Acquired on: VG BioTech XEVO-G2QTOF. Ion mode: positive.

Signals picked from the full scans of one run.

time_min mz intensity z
5.36 339.108 9.6e2 -
5.36 203.180 9.2e2 -
5.36 533.227 8.6e2 -
5.36 469.249 1.3e3 -
5.36 451.244 8.0e2 -
5.36 725.364 7.3e2 -
5.36 653.243 1.4e3 -
5.36 739.321 1.3e3 -
5.36 219.177 7.5e2 -
5.36 221.191 6.4e2 -
5.36 406.281 9.4e2 -
5.36 1187.499 7.9e2 -
5.36 424.292 1.6e3 -
5.36 1105.498 1.3e3 -
5.36 442.310 8.6e2 -
5.36 439.297 5.8e2 -
5.36 325.111 5.6e2 -
5.37 551.234 1.4e3 1
5.37 577.291 6.6e2 -
5.37 739.343 1.7e3 -
5.37 444.318 8.7e2 -
5.37 1187.478 6.9e2 -
5.37 1049.454 6.8e2 -
5.37 605.368 1.3e3 -
5.37 426.308 1.0e3 -
5.37 1187.461 8.9e2 -
5.37 925.337 8.8e2 1
5.37 203.177 8.2e2 -
5.37 453.270 6.4e2 -
5.37 576.297 1.9e3 -
5.37 311.236 1.0e3 1
5.37 339.105 8.3e2 -
5.37 623.378 7.9e2 -
5.37 982.605 7.4e2 -
5.37 609.286 6.4e2 -
5.38 529.191 1.4e3 -
5.38 408.296 8.2e2 -
5.38 329.247 1.9e3 -
5.38 1085.500 1.4e3 -
5.38 1086.468 1.3e3 -
5.38 1049.473 1.0e3 -
5.38 739.308 6.4e2 -
5.38 1049.433 5.7e2 -
5.38 221.190 5.7e2 -
5.38 1061.550 1.3e3 1
5.38 925.351 7.4e2 -
5.38 587.357 6.4e2 -
5.38 925.322 6.2e2 -
5.38 739.331 1.6e3 -
5.38 981.589 1.4e3 1
5.38 287.237 7.8e2 -
5.38 785.427 6.9e2 -
5.38 305.246 6.9e2 -
5.38 269.228 5.7e2 -
5.39 469.249 1.1e3 -
5.39 529.180 1.0e3 1
5.39 1185.449 9.3e2 -
5.39 682.249 8.3e2 -
5.39 1050.477 7.2e2 -
5.39 1087.512 6.3e2 -
5.39 1147.426 8.4e2 1
5.39 1129.413 6.3e2 -
5.39 1068.457 8.5e2 -
5.39 287.230 6.6e2 -
5.39 1124.488 8.8e2 -
5.39 1067.461 1.7e3 1
5.39 529.189 1.6e3 1
5.39 1201.974 7.8e2 1
5.39 285.224 7.0e2 -
5.39 398.135 6.1e2 -
5.40 567.207 8.9e2 -
5.40 469.255 8.5e2 -
5.40 483.224 7.4e2 -
5.40 1193.459 6.8e2 2
5.40 609.295 5.8e2 -
5.40 1161.956 5.7e2 -
5.40 586.223 1.4e3 -
5.40 1201.944 1.0e3 1
5.40 1049.452 1.6e3 1
5.40 682.242 9.1e2 -
5.40 1185.425 7.8e2 -
5.40 1462.085 7.7e2 1
5.40 981.604 6.6e2 1
5.40 287.239 6.3e2 -
5.40 719.324 5.4e2 1
5.40 1369.618 1.4e3 -
5.40 413.209 6.9e2 -
5.40 299.164 1.8e3 -
5.40 443.309 1.2e3 -
5.40 1087.470 1.1e3 -
5.41 1152.966 9.4e2 -
5.41 1067.434 8.8e2 -
5.41 301.211 5.6e2 -
5.41 1349.629 1.1e3 -
5.41 469.248 1.0e3 -
5.41 1069.480 6.4e2 -
5.41 1271.614 6.3e2 -
5.41 505.262 1.1e3 -
5.41 151.070 7.9e2 -
5.41 432.224 7.5e2 -
5.41 987.504 5.9e2 -
5.41 1168.440 5.6e2 -
5.41 682.249 1.5e3 -
5.41 1005.521 1.4e3 -
5.41 1023.529 1.2e3 -
5.41 1185.464 9.9e2 -
5.41 1049.450 9.4e2 -
5.41 1453.569 7.1e2 2
5.41 1186.435 5.7e2 -
5.42 1350.578 1.4e3 -
5.42 1462.585 9.6e2 -
5.42 689.356 9.0e2 -
5.42 1161.975 8.1e2 -
5.42 311.236 5.8e2 -
5.42 1201.962 1.4e3 -
5.42 1350.638 9.6e2 -
5.42 425.299 9.6e2 -
5.42 1192.446 8.7e2 2
5.42 1493.059 7.7e2 -
5.42 483.216 6.4e2 -
5.42 171.091 6.4e2 -
5.42 413.215 5.6e2 -
5.42 1124.469 5.6e2 -
5.42 344.149 5.5e2 -
5.42 1185.444 1.7e3 -
5.42 339.105 1.0e3 -
5.42 501.313 9.7e2 -
5.42 576.293 7.4e2 -
5.42 1042.536 7.2e2 -
5.42 683.255 6.0e2 -
5.42 1351.580 1.1e3 -
5.42 1192.429 7.7e2 -
5.42 1452.574 5.9e2 2
5.42 1067.466 2.0e3 1
5.42 1152.466 1.1e3 -
5.42 689.350 7.7e2 -
5.42 1006.533 6.5e2 -
5.43 1351.623 8.3e2 -
5.43 124.084 7.6e2 -
5.43 1119.557 8.0e2 -
5.43 1289.650 8.1e2 -
5.43 1206.448 5.7e2 -
5.43 1183.959 5.5e2 -
5.43 1106.478 5.4e2 -
5.43 1071.492 1.1e3 -
5.43 749.371 9.7e2 -
5.43 592.296 9.4e2 -
5.43 1088.480 5.9e2 -
5.43 1162.482 5.6e2 -
5.43 126.099 9.4e2 -
5.43 406.286 6.5e2 -
5.44 533.222 1.9e3 -
5.44 1205.459 1.9e3 -
5.44 1270.645 1.7e3 -
5.44 769.402 9.1e2 -
5.44 469.255 6.1e2 -
5.44 365.144 5.4e2 -
5.44 443.319 1.2e3 -
5.44 443.300 8.7e2 -
5.44 487.260 1.4e3 -
5.44 1041.541 1.3e3 1
5.44 501.321 1.3e3 1
5.44 453.261 1.1e3 -
5.44 935.408 7.1e2 -
5.44 303.232 5.7e2 -
5.44 435.252 9.5e2 -
5.44 453.274 7.6e2 -
5.44 1029.482 6.8e2 -
5.44 413.214 6.0e2 -
5.44 1153.473 9.2e2 -
5.44 827.453 7.4e2 -
5.44 1101.561 6.6e2 -
5.44 1493.549 6.3e2 2
5.44 1169.460 6.2e2 -
5.44 505.259 5.9e2 -
5.44 425.315 5.7e2 -
5.44 424.291 1.9e3 -
5.44 505.270 1.6e3 -
5.44 1152.455 9.6e2 -
5.44 281.154 8.0e2 -
5.44 1186.446 6.6e2 -
5.44 444.319 5.8e2 -
5.44 318.176 5.8e2 -
5.45 483.310 1.7e3 -
5.45 305.246 9.6e2 -
5.45 1089.517 6.9e2 -
5.45 365.139 6.2e2 -
5.45 1492.573 5.7e2 -
5.45 1083.531 5.5e2 1
5.45 1071.501 1.3e3 1
5.45 1192.449 9.6e2 -
5.45 283.204 7.0e2 -
5.45 255.210 6.6e2 -
5.45 1106.496 6.5e2 -
5.45 610.311 6.2e2 -
5.45 1462.108 5.5e2 -
5.45 1024.531 8.3e2 1
5.45 1453.599 6.5e2 -
5.45 329.247 6.3e2 -
5.45 406.280 6.3e2 -
5.45 827.444 9.8e2 -
5.45 1153.464 9.7e2 -
5.45 171.091 9.6e2 -
5.45 989.498 9.1e2 -
5.45 285.218 7.3e2 -
5.45 459.309 6.6e2 -
5.45 1029.500 6.6e2 -
5.45 1454.079 6.3e2 -
5.45 1101.546 5.6e2 -
5.46 1071.514 7.7e2 -
5.46 1053.487 6.9e2 -
5.46 534.225 6.3e2 -
5.46 682.262 5.8e2 -
5.46 1167.440 1.3e3 -
5.46 551.235 8.5e2 -
5.46 409.169 7.9e2 -
5.46 1041.517 7.3e2 -
5.46 339.107 1.1e3 -
5.46 484.316 7.0e2 -
5.46 143.070 6.5e2 -
5.46 1151.450 6.3e2 -
5.46 432.220 5.7e2 -
5.46 439.288 8.2e2 -
5.46 1042.552 6.6e2 1
5.46 305.248 1.4e3 1
5.46 1192.946 1.0e3 1
5.46 586.211 6.6e2 -
5.46 413.213 6.2e2 -
5.46 187.057 6.0e2 -
5.46 1167.463 5.9e2 -
5.46 444.316 5.8e2 -
5.47 1201.957 1.3e3 1
5.47 305.244 1.2e3 -
5.47 107.085 9.7e2 -
5.47 529.180 9.0e2 -
5.47 1152.974 9.0e2 1
5.47 1071.479 8.1e2 -
5.47 1493.565 6.4e2 -
5.47 593.302 5.5e2 -
5.47 1169.455 5.4e2 -
5.47 1005.515 1.1e3 1
5.47 1129.398 1.1e3 -
5.47 1452.585 7.1e2 -
5.47 567.216 5.7e2 -
5.47 1068.487 5.5e2 -
5.47 314.138 1.9e3 -
5.47 1166.458 1.1e3 -
5.47 1161.475 8.1e2 -
5.47 575.279 6.9e2 -
5.47 1089.503 5.6e2 1
5.47 95.085 5.6e2 -
5.48 1067.481 1.3e3 -
5.48 1005.498 9.7e2 -
5.48 768.394 6.1e2 -
5.48 654.245 5.9e2 -
5.48 1024.520 5.5e2 -
5.48 125.059 6.4e2 -
5.48 281.153 6.1e2 -
5.48 1086.514 9.8e2 -
5.48 1005.527 7.3e2 -
5.48 575.270 7.1e2 -
5.48 1042.538 6.7e2 -
5.48 586.226 1.0e3 -
5.48 1152.452 6.4e2 -
5.48 1201.970 1.2e3 -
5.48 203.178 8.1e2 -
5.48 1453.583 6.5e2 -
5.48 1023.515 6.2e2 -
5.48 405.288 5.9e2 -
5.48 501.314 5.5e2 -
5.48 1193.453 8.9e2 -
5.49 407.253 1.1e3 -
5.49 1167.441 9.5e2 -
5.49 127.038 7.2e2 -
5.49 594.296 5.4e2 -
5.49 1183.411 1.3e3 -
5.49 1031.504 1.2e3 -
5.49 367.121 6.8e2 -
5.49 1153.475 6.4e2 -
5.49 689.390 5.6e2 -
5.49 827.428 5.4e2 -
5.49 1087.495 1.7e3 1
5.49 299.163 1.7e3 -
5.49 205.070 1.1e3 -
5.49 187.060 8.7e2 -
5.49 1041.522 9.3e2 -
5.49 267.210 7.7e2 -
5.49 147.116 7.5e2 -
5.49 1201.940 7.0e2 -
5.49 287.228 6.8e2 -
5.49 175.147 6.8e2 -
5.49 869.449 8.6e2 -
5.49 1032.506 6.5e2 -
5.50 505.272 1.1e3 -
5.50 1462.600 6.2e2 -
5.50 1196.985 6.6e2 1
5.50 444.317 1.1e3 -
5.50 1104.526 9.1e2 -
5.50 576.284 8.9e2 -
5.50 1152.967 7.0e2 -
5.50 301.218 5.9e2 -
5.50 765.377 7.5e2 -
5.50 1069.473 7.5e2 -
5.50 426.309 7.3e2 -
5.50 1087.461 7.1e2 -
5.50 1032.493 6.8e2 -
5.50 1161.976 6.4e2 -
5.51 406.204 1.0e3 -
5.51 305.244 6.9e2 -
5.51 1107.504 1.5e3 -
5.51 451.244 8.2e2 -
5.51 408.295 6.1e2 -
5.51 215.179 1.6e3 1
5.51 1201.966 9.0e2 -
5.51 1124.488 6.3e2 -
5.51 488.271 6.1e2 -
5.51 1193.446 7.4e2 -
5.51 682.251 5.6e2 -
5.51 548.202 1.1e3 -
5.51 1192.468 8.3e2 -
5.51 705.351 1.1e3 -
5.52 1067.449 8.7e2 -
5.52 1005.516 7.2e2 1
5.52 1192.431 7.1e2 -
5.52 159.116 6.1e2 -
5.52 285.221 1.3e3 -
5.52 705.344 9.5e2 -
5.52 233.189 8.6e2 -
5.52 281.154 6.2e2 -
5.52 303.232 6.6e2 -
5.52 1184.445 1.8e3 -
5.52 469.255 1.2e3 -
5.53 1193.568 1.1e3 -
5.53 526.265 1.1e3 -
5.53 765.358 8.6e2 1
5.53 1031.486 7.6e2 -
5.53 440.287 7.8e2 -
5.53 1167.430 7.6e2 -
5.53 529.192 6.9e2 -
5.53 398.133 6.1e2 -
5.53 592.305 9.5e2 -
5.53 269.224 8.6e2 -
5.53 173.132 6.6e2 -
5.53 535.292 6.1e2 -
5.54 259.205 1.5e3 -
5.54 287.237 1.2e3 -
5.54 586.224 9.8e2 -
5.54 301.215 5.9e2 -
5.54 1161.476 5.8e2 2
5.54 305.247 1.1e3 -
5.54 553.299 8.3e2 1
5.54 450.236 9.9e2 -
5.54 1167.441 6.4e2 -
5.54 1205.450 9.1e2 -
5.54 469.249 7.8e2 -
5.54 267.210 6.8e2 -
5.54 1041.523 5.8e2 -
5.55 592.295 8.5e2 -
5.55 487.264 1.1e3 -
5.55 301.219 1.0e3 -
5.55 407.288 7.8e2 -
5.55 1105.475 1.3e3 -
5.55 1165.449 1.3e3 1
5.55 269.228 7.8e2 -
5.55 653.243 6.8e2 -
5.55 682.250 1.6e3 -
5.56 171.090 6.5e2 -
5.56 1106.490 6.0e2 -
5.56 1165.414 1.2e3 -
5.56 423.288 1.2e3 -
5.56 439.281 9.8e2 -
5.56 281.151 5.8e2 -
5.56 1085.450 1.1e3 -
5.56 441.306 9.8e2 -
5.56 548.209 7.2e2 -
5.56 201.163 6.8e2 -
5.57 407.290 6.1e2 -
5.57 441.290 9.8e2 -
5.57 431.220 8.5e2 -
5.57 1086.501 5.4e2 -
5.57 585.202 9.6e2 -
5.58 287.236 1.3e3 -
5.58 487.271 5.9e2 -
5.58 1165.433 9.6e2 -
5.58 548.198 5.5e2 -
5.58 285.224 5.4e2 -
5.58 303.229 6.3e2 -
5.58 618.256 6.0e2 -
5.59 524.261 1.9e3 -
5.59 1103.491 9.6e2 -
5.59 439.275 7.2e2 -
5.59 1165.421 6.2e2 -
5.59 665.296 5.5e2 1
5.59 682.246 6.9e2 -
5.59 487.256 5.5e2 -
5.60 469.257 9.3e2 -
5.60 585.238 7.7e2 -
5.60 431.219 5.7e2 -
5.60 1122.477 8.3e2 -
5.60 566.218 7.6e2 -
